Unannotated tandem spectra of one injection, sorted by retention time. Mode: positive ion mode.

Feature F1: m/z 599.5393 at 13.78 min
dominant, > 30 %: 282.2608
intermediate, 5–30 %: 89.0557,281.2613,283.2636,300.2788,326.2836
minor, ≤ 5 %: 158.0813,282.2252,475.1404,581.5252

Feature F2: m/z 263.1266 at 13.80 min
dominant, > 30 %: 84.9588,198.9374,231.0657
intermediate, 5–30 %: 59.0485,154.9453,156.8922,160.9085,182.9363,186.8944,186.9967

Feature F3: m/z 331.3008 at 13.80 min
dominant, > 30 %: 331.3018
intermediate, 5–30 %: 284.9084,299.1166
minor, ≤ 5 %: 266.8877,278.9857,298.9035,299.1877,299.9442,312.9632,322.3775

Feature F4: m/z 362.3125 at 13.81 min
dominant, > 30 %: 256.2643,300.2908
intermediate, 5–30 %: 70.0677,132.1012,146.1160,282.2610,326.2879,344.2968
minor, ≤ 5 %: 88.0764,283.2626

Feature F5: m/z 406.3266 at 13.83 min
dominant, > 30 %: 300.2905,406.3318
intermediate, 5–30 %: 256.2634,282.2661,301.2923,326.2882,344.2980,388.3080
minor, ≤ 5 %: 88.0776,257.2641

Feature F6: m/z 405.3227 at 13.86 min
dominant, > 30 %: 57.0725,341.1957,343.2915,372.8837,372.9499,373.0355,387.2373,387.9345,388.1829,395.8506

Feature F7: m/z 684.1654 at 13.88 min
dominant, > 30 %: 594.1696,638.1615
intermediate, 5–30 %: 155.0954,521.1368,522.1460,550.1747,639.1638
minor, ≤ 5 %: 70.0653,211.1282,595.1830

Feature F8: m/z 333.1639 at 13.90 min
dominant, > 30 %: 271.1399,333.1672
intermediate, 5–30 %: 150.0647,190.0523,221.0211,255.1064,256.9970,259.0953,263.0829,277.0762

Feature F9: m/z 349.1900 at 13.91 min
dominant, > 30 %: 223.0924,243.0885,255.1615,261.0982,299.1536,317.1594
intermediate, 5–30 %: 57.0715,215.1026,239.1290,289.1617

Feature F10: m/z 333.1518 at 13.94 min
dominant, > 30 %: 221.0128,255.1071,271.1383,285.2567
intermediate, 5–30 %: 99.0591,271.1678,277.0954,297.0092,300.9055,301.1707

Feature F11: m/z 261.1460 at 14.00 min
dominant, > 30 %: 261.1460
intermediate, 5–30 %: 84.9602,183.0679,196.9687,229.0792,245.0488,245.9146
minor, ≤ 5 %: 228.9145,228.9993,231.0108

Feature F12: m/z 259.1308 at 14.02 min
dominant, > 30 %: 57.0713,101.0070,135.0810,139.8752,195.1930,206.9485,208.9462,209.1581,215.0374,259.1331

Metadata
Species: Mus musculus
MS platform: 6545 Q-TOF LC/MS
This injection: material: bronchoalveolar lavage fluid; treatment: ARDS, sham treatment; health: ARDS; latitude and longitude as deposited: 40.00 N, 83.02 W; extract: chloroform-methanol-water (1:3:1)
Data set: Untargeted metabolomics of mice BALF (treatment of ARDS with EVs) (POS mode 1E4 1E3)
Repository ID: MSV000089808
